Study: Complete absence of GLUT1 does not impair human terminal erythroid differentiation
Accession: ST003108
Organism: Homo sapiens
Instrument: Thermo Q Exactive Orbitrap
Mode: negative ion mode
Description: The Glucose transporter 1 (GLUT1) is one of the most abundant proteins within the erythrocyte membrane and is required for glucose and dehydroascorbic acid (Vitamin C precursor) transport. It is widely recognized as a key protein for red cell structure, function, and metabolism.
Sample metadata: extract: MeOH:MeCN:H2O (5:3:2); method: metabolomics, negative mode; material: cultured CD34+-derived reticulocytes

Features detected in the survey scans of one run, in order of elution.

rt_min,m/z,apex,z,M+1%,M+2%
4.53,684.173,2.0e3,-,-,-
4.54,220.936,1.8e3,-,-,-
4.54,312.893,1.7e3,-,-,-
4.54,387.097,1.7e3,-,-,-
4.54,176.883,1.5e3,-,-,-
4.54,126.018,1.4e3,-,-,-
4.55,134.972,1.4e4,-,-,-
4.55,118.925,8.3e3,-,-,-
4.55,99.007,2.7e3,-,-,-
4.55,99.044,1.9e3,-,-,-
4.55,139.002,1.8e3,-,-,-
4.55,152.034,1.7e3,-,-,-
4.55,200.949,1.4e3,-,-,-
4.57,162.967,1.1e4,-,-,-
4.57,350.838,1.4e3,-,-,-
4.57,96.987,1.4e3,-,-,-
4.58,216.017,5.6e3,-,-,-
4.58,671.099,2.6e3,-,-,-
4.58,158.938,2.1e3,-,-,-
4.58,805.105,1.9e3,-,-,-
4.58,894.156,1.8e3,-,-,-
4.58,144.065,1.8e3,-,-,-
4.58,299.044,1.8e3,-,-,-
4.58,194.876,1.7e3,-,-,-
4.58,182.861,1.7e3,-,-,-
4.58,214.939,1.6e3,-,-,-
4.58,231.021,1.6e3,-,-,-
4.58,177.888,1.6e3,-,-,-
4.59,673.098,1.6e3,-,-,-
4.59,150.008,2.6e3,-,-,-
4.59,241.181,1.9e3,-,-,-
4.59,247.170,1.8e3,-,-,-
4.59,216.054,1.6e3,-,-,-
4.59,125.096,1.5e3,-,-,-
4.60,111.044,1.9e3,-,-,-
4.62,138.055,1.3e3,-,-,-
4.63,266.942,2.4e3,-,-,-
4.63,108.020,2.3e3,-,-,-
4.63,168.972,2.0e3,-,-,-
4.63,227.165,1.7e3,-,-,-
4.63,280.957,1.7e3,-,-,-
4.63,125.023,1.7e3,-,-,-
4.63,187.133,1.7e3,-,-,-
4.63,262.872,1.7e3,-,-,-
4.63,199.097,1.6e3,-,-,-
4.63,297.243,1.6e3,-,-,-
4.63,320.861,1.6e3,-,-,-
4.63,200.173,1.5e3,-,-,-
4.63,151.050,1.4e3,-,-,-
4.63,264.926,1.3e3,-,-,-
4.64,91.020,1.7e4,-,-,-
4.64,134.972,1.3e4,-,-,-
4.64,162.967,1.2e4,-,-,-
4.64,158.892,1.1e4,-,-,-
4.64,118.925,6.9e3,-,-,-
4.64,266.862,4.0e3,-,-,-
4.64,196.903,3.2e3,-,-,-
4.64,140.984,2.3e3,-,-,-
4.64,164.034,2.1e3,-,-,-
4.64,208.097,1.7e3,-,-,-
4.64,138.940,1.6e3,-,-,-
4.64,113.059,1.5e3,-,-,-
4.64,99.044,1.5e3,-,-,-
4.64,209.004,1.5e3,-,-,-
4.64,77.968,1.3e3,-,-,-
4.64,85.003,1.9e3,-,-,-
4.65,88.002,1.8e3,-,-,-
4.65,116.078,1.7e3,-,-,-
4.65,109.028,1.5e3,-,-,-
4.65,256.865,1.5e3,-,-,-
4.66,118.925,7.2e3,-,-,-
4.67,298.047,1.9e3,-,-,-
4.68,222.915,1.3e3,-,-,-
4.69,162.967,9.5e3,-,-,-
4.69,281.249,2.4e3,-,-,-
4.69,156.964,1.8e3,-,-,-
4.70,240.064,2.9e3,-,-,-
4.70,508.122,2.3e3,-,-,-
4.70,641.127,2.2e3,-,-,-
4.70,523.080,1.9e3,-,-,-
4.70,158.949,1.5e3,-,-,-
4.70,125.023,1.4e3,-,-,-
4.70,315.894,1.4e3,-,-,-
4.70,134.972,1.2e4,-,-,-
4.70,80.915,8.1e3,-,-,-
4.70,122.023,6.8e3,-,-,-
4.70,99.007,2.8e3,-,-,-
4.70,668.142,1.7e3,-,-,-
4.70,211.133,1.5e3,-,-,-
4.70,262.872,1.4e3,-,-,-
4.71,656.160,2.5e3,1,46,-
4.71,293.176,1.9e3,-,-,-
4.71,509.119,1.7e3,-,-,-
4.71,114.979,1.6e3,-,-,-
4.71,163.022,1.6e3,-,-,-
4.71,103.002,1.5e3,-,-,-
4.71,803.197,1.3e3,-,-,-
4.72,278.872,1.9e3,-,-,-
4.72,893.156,1.8e3,-,-,-
4.72,97.028,1.7e3,-,-,-
